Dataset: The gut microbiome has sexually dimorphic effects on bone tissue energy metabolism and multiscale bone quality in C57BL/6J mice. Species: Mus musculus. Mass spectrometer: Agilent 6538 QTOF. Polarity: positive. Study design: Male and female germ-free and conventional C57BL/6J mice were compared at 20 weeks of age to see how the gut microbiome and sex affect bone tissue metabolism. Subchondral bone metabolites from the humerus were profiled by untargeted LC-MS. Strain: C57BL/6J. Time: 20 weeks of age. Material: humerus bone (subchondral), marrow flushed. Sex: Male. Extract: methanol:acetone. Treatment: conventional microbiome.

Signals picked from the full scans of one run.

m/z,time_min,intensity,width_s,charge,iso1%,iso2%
600.860,2.51,8.9e3,27,-,-,-
123.088,2.53,6.3e5,57,-,-,-
529.310,2.53,2.3e4,29,2,58,-
434.250,2.53,7.8e3,7,-,-,-
668.844,2.53,7.6e3,19,-,-,-
379.913,2.55,8.8e3,12,-,-,-
736.831,2.55,8.6e3,18,-,-,-
200.945,2.55,8.0e3,10,-,-,-
515.882,2.55,7.9e3,33,-,-,-
158.959,2.57,2.7e4,41,-,-,-
447.901,2.57,1.3e4,5,-,-,-
539.262,2.57,1.2e4,20,-,-,-
284.290,2.57,1.1e4,46,-,-,-
312.322,2.57,1.1e4,23,-,-,-
362.917,2.57,8.8e3,20,-,-,-
719.843,2.57,8.1e3,22,-,-,-
226.948,2.60,8.6e4,37,-,-,-
507.300,2.60,4.4e4,12,2,50,-
416.278,2.60,1.1e4,11,-,-,-
651.855,2.60,8.8e3,19,-,-,-
583.873,2.60,8.3e3,25,-,-,-
216.918,2.60,7.2e3,33,-,-,-
104.104,2.62,2.0e6,31,1,5,-
500.290,2.62,2.1e5,12,2,53,-
497.812,2.62,2.4e4,12,-,-,-
234.976,2.62,1.3e4,14,-,-,-
430.908,2.62,1.2e4,22,-,-,-
498.309,2.64,2.5e4,14,2,46,-
509.276,2.64,9.2e3,10,-,-,-
316.980,2.66,2.6e4,23,-,-,-
476.292,2.66,2.1e4,26,2,51,-
338.958,2.66,8.9e3,15,-,-,-
393.206,2.69,8.7e5,15,1,18,3
456.762,2.69,1.1e4,11,-,-,-
371.219,2.71,1.4e4,15,-,-,-
212.140,2.71,1.2e4,84,-,-,-
257.069,2.71,7.6e3,8,-,-,-
409.178,2.73,1.3e5,14,1,17,10
388.249,2.73,2.5e4,16,1,28,-
137.102,2.78,3.1e4,20,-,-,-
196.982,2.80,2.7e4,18,-,-,-
119.032,2.80,2.1e4,20,-,-,-
218.962,2.80,1.8e4,20,-,-,-
307.041,2.80,7.2e3,10,-,-,-
137.041,2.82,3.9e5,19,1,6,-
181.007,2.82,1.7e5,23,1,7,-
291.062,2.82,7.8e4,16,1,12,-
159.025,2.82,7.0e4,19,-,-,-
313.048,2.82,6.4e4,22,1,14,-
432.274,2.82,5.6e4,14,1,19,-
110.031,2.82,2.3e4,20,-,-,-
329.018,2.82,1.4e4,16,-,-,-
140.103,2.82,1.3e4,14,-,-,-
415.250,2.82,1.3e4,12,-,-,-
541.841,2.82,1.2e4,22,-,-,-
583.285,2.82,1.1e4,22,-,-,-
538.277,2.82,9.0e3,10,-,-,-
407.014,2.82,8.9e3,19,-,-,-
456.205,2.82,7.3e3,10,-,-,-
522.300,2.85,9.4e4,26,2,55,-
202.987,2.85,6.6e4,25,1,8,-
530.287,2.85,5.0e4,12,2,55,-
519.823,2.85,2.2e4,15,-,-,-
319.132,2.87,1.4e4,26,-,-,-
449.021,2.87,1.4e4,26,-,-,-
139.104,2.87,9.3e3,35,-,-,-
486.264,2.87,8.2e3,7,-,-,-
498.301,2.89,2.0e4,16,-,-,-
505.219,2.89,8.9e3,11,-,-,-
506.290,2.89,8.6e3,15,-,-,-
437.227,2.91,8.1e5,12,1,19,4
453.201,2.91,3.3e5,15,1,21,11
152.115,2.91,1.4e4,99,-,-,-
460.307,2.91,1.1e4,14,-,-,-
168.951,2.91,8.0e3,5,-,-,-
459.211,2.94,1.0e4,11,-,-,-
166.128,2.94,9.9e3,87,-,-,-
124.086,2.96,7.2e5,93,1,9,-
138.097,2.96,9.3e4,84,-,-,-
217.097,2.96,1.0e4,23,-,-,-
138.101,2.98,8.7e4,14,-,-,-
371.159,3.01,1.6e4,22,-,-,-
357.143,3.01,1.2e4,19,-,-,-
559.312,3.01,1.0e4,22,2,72,-
551.322,3.03,1.8e4,26,-,-,-
508.280,3.03,1.4e4,10,-,-,-
627.308,3.03,8.3e3,20,-,-,-
544.313,3.07,5.9e4,23,2,59,-
552.302,3.07,3.9e4,22,2,53,-
244.072,3.07,3.2e4,19,-,-,-
476.299,3.07,3.1e4,14,1,23,-
560.292,3.07,7.6e3,14,-,-,-
363.155,3.10,4.5e4,19,-,-,-
520.315,3.10,1.7e4,16,2,60,-
320.090,3.10,7.5e3,15,-,-,-
135.001,3.10,7.2e3,38,-,-,-
295.033,3.12,1.0e4,22,-,-,-
504.328,3.12,9.9e3,12,-,-,-
528.302,3.12,9.7e3,19,-,-,-
364.164,3.12,8.1e3,14,-,-,-
379.127,3.12,7.9e3,14,-,-,-
481.253,3.14,7.2e5,14,1,22,4
497.230,3.14,3.0e5,14,1,22,11
205.063,3.14,9.3e4,22,1,7,-
227.048,3.14,4.9e4,26,-,-,-
549.241,3.14,1.9e4,14,1,24,-
120.097,3.16,3.7e4,20,-,-,-
363.016,3.16,1.0e4,22,-,-,-
226.152,3.19,9.9e3,72,-,-,-
573.332,3.23,1.2e4,23,2,75,-
581.321,3.26,9.1e3,22,2,61,-
103.952,3.30,1.8e5,33,1,3,47
574.315,3.30,2.3e4,29,2,62,-
362.917,3.30,1.1e4,14,-,-,-
226.948,3.32,6.7e4,31,-,-,-
158.959,3.32,1.9e4,34,-,-,-
520.323,3.32,1.9e4,14,-,-,-
423.154,3.32,1.9e4,18,-,-,-
407.182,3.35,6.3e4,20,1,17,-
542.327,3.35,1.7e4,19,2,50,-
550.318,3.35,1.1e4,18,2,52,-
608.866,3.35,8.7e3,20,-,-,-
525.285,3.37,5.4e5,12,-,-,-
200.950,3.37,1.1e4,25,-,-,-
541.259,3.39,2.6e5,14,-,-,-
526.282,3.39,1.4e5,12,1,21,-
542.254,3.39,6.2e4,15,1,55,10
593.272,3.39,2.5e4,12,1,26,-
548.353,3.39,1.0e4,10,-,-,-
217.103,3.39,8.4e3,8,-,-,-
430.908,3.41,1.2e4,25,-,-,-
564.341,3.41,9.7e3,15,-,-,-
596.325,3.41,9.4e3,18,-,-,-
242.922,3.44,2.3e4,26,-,-,-
467.182,3.44,1.7e4,14,-,-,-
152.055,3.44,1.2e4,8,-,-,-
362.924,3.44,9.7e3,29,-,-,-
328.059,3.44,9.1e3,8,-,-,-
306.078,3.44,7.4e3,12,-,-,-
566.325,3.46,3.0e4,31,2,70,-
451.212,3.48,5.6e4,11,-,-,-
134.093,3.48,2.1e4,23,-,-,-
148.110,3.48,1.6e4,33,-,-,-
452.210,3.48,1.2e4,11,-,-,-
595.349,3.48,8.6e3,16,2,59,-
420.882,3.48,7.8e3,14,-,-,-
108.077,3.50,4.2e4,27,1,11,-
216.918,3.50,3.8e4,5,-,-,-
150.123,3.50,3.1e4,23,1,17,-
588.343,3.50,1.4e4,18,2,71,-
175.150,3.50,1.2e4,11,-,-,-
121.086,3.50,1.2e4,19,-,-,-
218.915,3.50,1.1e4,4,-,-,-
214.136,3.53,4.2e5,7,1,11,-
192.155,3.53,2.1e5,11,1,11,-
174.143,3.53,1.1e5,10,-,-,-
136.110,3.53,7.2e4,82,-,-,-
156.135,3.53,1.9e4,15,-,-,-
206.890,3.53,1.3e4,7,-,-,-
284.179,3.55,3.1e4,8,-,-,-
134.113,3.55,2.0e4,12,-,-,-
116.106,3.55,1.5e4,12,-,-,-
256.818,3.55,9.4e3,10,-,-,-
254.821,3.55,7.8e3,8,-,-,-
569.309,3.57,1.7e5,11,1,26,6
585.277,3.57,9.4e4,12,1,28,11
118.120,3.57,2.2e4,16,-,-,-
262.196,3.57,8.3e3,10,-,-,-
122.095,3.60,3.4e5,78,-,-,-
102.088,3.60,1.6e5,14,1,6,-
120.101,3.60,1.4e5,12,1,7,-
101.058,3.60,8.8e3,12,-,-,-
160.127,3.62,2.7e4,16,-,-,-
114.891,3.71,4.9e4,29,-,-,-
112.895,3.73,9.9e4,29,-,-,-
204.118,3.73,7.5e3,14,-,-,-
104.104,3.78,7.7e6,29,1,5,-
104.449,3.78,1.4e4,14,-,-,-
104.520,3.80,1.0e4,12,-,-,-
588.343,3.82,1.3e4,8,-,-,-
596.325,3.82,1.2e4,12,2,66,-
104.474,3.82,1.1e4,29,-,-,-
200.064,3.82,7.5e3,19,-,-,-
266.068,3.85,3.1e4,23,1,12,-
282.043,3.85,3.0e4,27,1,13,13
629.305,3.87,1.5e5,11,1,29,13
613.337,3.87,1.2e5,11,1,32,7
112.046,3.87,4.9e4,42,-,-,-
248.866,3.89,9.9e3,19,-,-,-
162.109,3.91,2.5e4,20,-,-,-
318.157,3.91,8.9e3,11,-,-,-
206.170,3.94,4.7e4,14,1,11,-
162.123,3.94,1.7e4,54,-,-,-
120.097,3.96,3.5e4,14,-,-,-
138.097,3.96,3.2e4,25,-,-,-
232.891,3.96,1.7e4,18,-,-,-
192.121,3.96,1.2e4,20,-,-,-
226.948,3.96,1.1e4,14,-,-,-
250.196,3.98,5.2e4,15,1,15,-
122.923,3.98,1.0e4,16,-,-,-
242.922,3.98,1.0e4,12,-,-,-
272.178,3.98,8.0e3,11,-,-,-
610.352,4.00,1.2e4,12,-,-,-
626.324,4.00,8.2e3,12,2,74,-
176.035,4.03,1.6e4,19,-,-,-
618.343,4.03,1.6e4,14,2,64,-
192.010,4.03,1.5e4,19,-,-,-
316.206,4.03,1.3e4,16,-,-,-
294.221,4.03,9.7e3,19,-,-,-
136.045,4.05,9.6e3,19,-,-,-
132.075,4.07,6.0e4,15,-,-,-
154.056,4.07,1.1e4,11,-,-,-
169.983,4.10,1.9e5,14,1,3,5
148.000,4.10,5.3e4,10,-,-,-
316.980,4.10,4.0e4,10,-,-,-
126.019,4.10,3.0e4,11,-,-,-
463.970,4.10,2.2e4,8,-,-,-
374.934,4.10,1.1e4,10,-,-,-
495.920,4.10,1.0e4,8,-,-,-
160.132,4.10,9.3e3,26,-,-,-
626.942,4.10,9.0e3,8,-,-,-
384.967,4.10,8.2e3,25,-,-,-
610.971,4.10,7.5e3,5,-,-,-
673.330,4.12,1.3e5,10,1,33,14
185.958,4.12,1.0e5,30,1,4,13
657.363,4.12,8.6e4,10,1,32,9
332.953,4.12,3.8e4,11,-,-,-
340.176,4.12,2.6e4,10,2,29,-
479.950,4.12,2.4e4,8,-,-,-
348.923,4.12,1.9e4,10,-,-,-
334.949,4.12,8.1e3,8,-,-,-
537.906,4.12,7.3e3,8,-,-,-
400.939,4.14,9.2e3,27,-,-,-
640.354,4.19,1.5e4,12,2,76,-
632.370,4.19,7.8e3,11,2,89,-
648.343,4.21,8.9e3,12,2,90,-
176.039,4.23,9.9e3,11,-,-,-
305.957,4.32,1.0e4,30,-,-,-
103.952,4.34,8.8e4,57,-,-,-
362.685,4.34,9.0e3,8,-,-,-
701.385,4.37,3.7e4,10,1,34,-
362.189,4.37,2.5e4,11,-,-,-
111.088,4.37,9.3e3,40,-,-,-
718.360,4.39,3.4e4,10,1,46,-
670.356,4.39,1.1e4,11,2,72,-
370.175,4.39,9.9e3,11,-,-,-
662.366,4.39,9.8e3,12,2,94,-
321.928,4.41,1.4e4,27,-,-,-
203.929,4.41,1.4e4,34,-,-,-
201.928,4.44,6.5e4,33,-,-,-
105.951,4.44,4.0e4,59,-,-,-
167.152,4.44,3.1e4,35,1,13,-
337.902,4.46,1.0e4,23,-,-,-
102.127,4.50,3.9e5,26,1,8,-
122.923,4.53,3.9e4,10,-,-,-
258.896,4.53,1.6e4,11,-,-,-
242.922,4.53,1.3e4,25,-,-,-
274.870,4.55,1.3e4,10,-,-,-
169.168,4.55,9.0e3,30,-,-,-
250.196,4.59,9.5e4,7,1,14,-
206.170,4.59,5.4e4,7,-,-,-
104.257,4.59,1.8e4,29,-,-,-
106.108,4.59,1.5e4,16,-,-,-
692.369,4.59,1.1e4,10,2,76,-
328.009,4.59,7.8e3,10,-,-,-
104.449,4.59,7.8e3,15,-,-,-
343.958,4.59,7.3e3,7,-,-,-
294.221,4.62,5.1e4,7,-,-,-
192.034,4.62,2.8e4,10,-,-,-
208.007,4.62,2.2e4,11,-,-,-
104.229,4.62,2.1e4,12,-,-,-
222.164,4.62,2.1e4,8,-,-,-
400.174,4.62,1.3e4,10,2,45,-
316.206,4.62,1.3e4,7,-,-,-
376.201,4.62,1.3e4,8,-,-,-
160.127,4.62,1.1e4,20,-,-,-
200.064,4.62,9.9e3,10,-,-,-
192.010,4.64,7.0e4,15,-,-,-
761.388,4.64,6.4e4,8,1,41,17
348.176,4.64,4.8e4,10,1,18,-
207.982,4.64,4.3e4,10,-,-,-
266.193,4.64,4.1e4,10,-,-,-
304.147,4.64,2.5e4,7,-,-,-
176.062,4.64,2.2e4,19,-,-,-
114.062,4.64,1.7e4,7,-,-,-
338.247,4.64,1.6e4,8,-,-,-
745.408,4.64,1.6e4,10,1,41,-
345.061,4.64,1.6e4,14,-,-,-
384.196,4.64,1.3e4,11,-,-,-
392.199,4.66,6.6e4,5,1,17,-
176.159,4.66,6.6e4,7,-,-,-
332.198,4.66,5.8e4,19,-,-,-
310.218,4.66,4.7e4,10,1,16,-
288.174,4.66,3.6e4,8,-,-,-
226.022,4.66,8.4e3,19,-,-,-
361.038,4.66,7.4e3,10,-,-,-
436.224,4.69,1.6e4,12,-,-,-
226.037,4.69,1.1e4,11,-,-,-
242.012,4.69,1.1e4,11,-,-,-
141.134,4.69,9.3e3,18,-,-,-
139.121,4.75,2.2e4,19,-,-,-
267.107,4.75,9.1e3,10,-,-,-
134.016,4.75,8.0e3,20,-,-,-
162.109,4.78,4.6e4,16,-,-,-
748.516,4.78,1.0e4,10,-,-,-
193.120,4.78,9.8e3,11,-,-,-
132.075,4.80,5.1e5,11,1,6,-
192.121,4.80,9.3e4,14,-,-,-
176.035,4.80,5.4e4,18,-,-,-
792.543,4.80,2.7e4,8,1,49,-
188.065,4.80,2.6e4,18,-,-,-
114.065,4.80,2.2e4,15,-,-,-
329.087,4.80,1.5e4,14,-,-,-
790.527,4.80,1.3e4,10,-,-,-
788.514,4.80,1.2e4,11,-,-,-
133.100,4.80,7.8e3,14,-,-,-
118.063,4.80,7.5e3,14,-,-,-
154.056,4.82,9.7e4,8,-,-,-
136.045,4.82,8.7e4,10,-,-,-
170.028,4.82,7.6e4,11,-,-,-
764.510,4.82,2.2e4,8,1,47,-
285.124,4.82,1.8e4,7,-,-,-
307.108,4.82,1.2e4,8,-,-,-
768.544,4.82,9.8e3,7,-,-,-
333.201,4.82,9.3e3,18,-,-,-
786.494,4.82,8.8e3,8,-,-,-
814.527,4.82,8.6e3,10,-,-,-
120.078,4.84,4.3e5,16,1,10,-
103.053,4.84,8.1e4,11,1,14,-
182.075,4.84,2.3e4,12,-,-,-
208.112,4.84,2.1e4,10,-,-,-
203.135,4.84,1.3e4,8,-,-,-
131.046,4.84,1.2e4,10,-,-,-
766.531,4.84,9.1e3,7,-,-,-
105.043,4.84,8.8e3,16,-,-,-
121.063,4.84,8.1e3,12,-,-,-
113.105,4.84,7.8e3,19,-,-,-
136.074,4.87,1.3e5,10,-,-,-
123.042,4.87,5.8e4,12,-,-,-
165.050,4.87,5.1e4,11,-,-,-
166.083,4.87,3.0e4,11,-,-,-
119.048,4.87,3.0e4,10,-,-,-
414.202,4.87,2.8e4,10,1,20,-
789.433,4.87,2.7e4,8,1,37,-
805.411,4.87,2.6e4,8,1,35,-
376.187,4.87,2.5e4,8,-,-,-
107.045,4.87,2.3e4,10,-,-,-
147.041,4.87,1.9e4,10,-,-,-
118.082,4.87,1.9e4,11,-,-,-
226.043,4.87,1.7e4,14,-,-,-
210.048,4.87,1.3e4,19,-,-,-
414.698,4.87,1.0e4,5,2,55,-
133.028,4.87,1.0e4,11,-,-,-
406.214,4.89,4.8e4,8,2,36,-
387.277,4.89,3.8e4,10,-,-,-
354.244,4.89,3.0e4,11,1,20,-
376.221,4.89,2.7e4,10,-,-,-
137.106,4.89,1.2e4,170,-,-,-
420.254,4.89,9.6e3,14,-,-,-
100.109,4.91,1.3e5,31,1,9,-
398.270,4.91,2.1e4,10,-,-,-
148.055,4.91,9.8e3,14,-,-,-
585.369,4.91,8.7e3,8,-,-,-
365.293,4.94,5.5e4,8,1,25,-
317.153,4.94,1.2e4,7,-,-,-
128.140,4.94,1.0e4,18,-,-,-
192.155,4.94,9.2e3,27,-,-,-
229.149,4.96,6.2e4,18,-,-,-
485.351,4.96,1.8e4,10,1,36,-
442.295,4.96,1.6e4,7,-,-,-
174.143,4.96,1.2e4,11,-,-,-
130.048,4.96,1.1e4,11,-,-,-
214.003,4.98,2.6e4,14,-,-,-
102.053,4.98,2.4e4,15,-,-,-
192.020,4.98,1.4e4,11,-,-,-
229.976,4.98,1.2e4,12,-,-,-
123.088,5.00,2.0e5,195,-,-,-
166.128,5.00,8.7e3,10,-,-,-
164.024,5.03,4.5e4,12,-,-,-
179.997,5.03,2.7e4,12,-,-,-
125.087,5.05,1.0e5,106,1,5,-
138.101,5.05,1.0e5,49,1,9,-
124.132,5.05,7.1e4,94,1,5,-
124.152,5.05,3.7e4,41,-,-,-
357.209,5.05,2.6e4,11,-,-,-
122.068,5.05,1.8e4,11,-,-,-
124.163,5.05,1.5e4,31,-,-,-
152.115,5.05,1.2e4,105,-,-,-
124.175,5.05,1.0e4,30,-,-,-
112.895,5.09,1.2e4,26,-,-,-
428.227,5.12,4.5e4,10,2,39,-
833.464,5.12,2.4e4,10,1,45,-
436.209,5.12,1.0e4,10,2,45,-
849.434,5.12,1.0e4,8,1,48,-
165.985,5.12,7.6e3,15,-,-,-
150.012,5.14,2.0e4,15,-,-,-
154.021,5.18,1.1e4,12,-,-,-
836.530,5.21,1.3e4,20,-,-,-
116.069,5.23,1.1e5,12,1,6,-
160.031,5.23,4.5e4,14,1,8,-
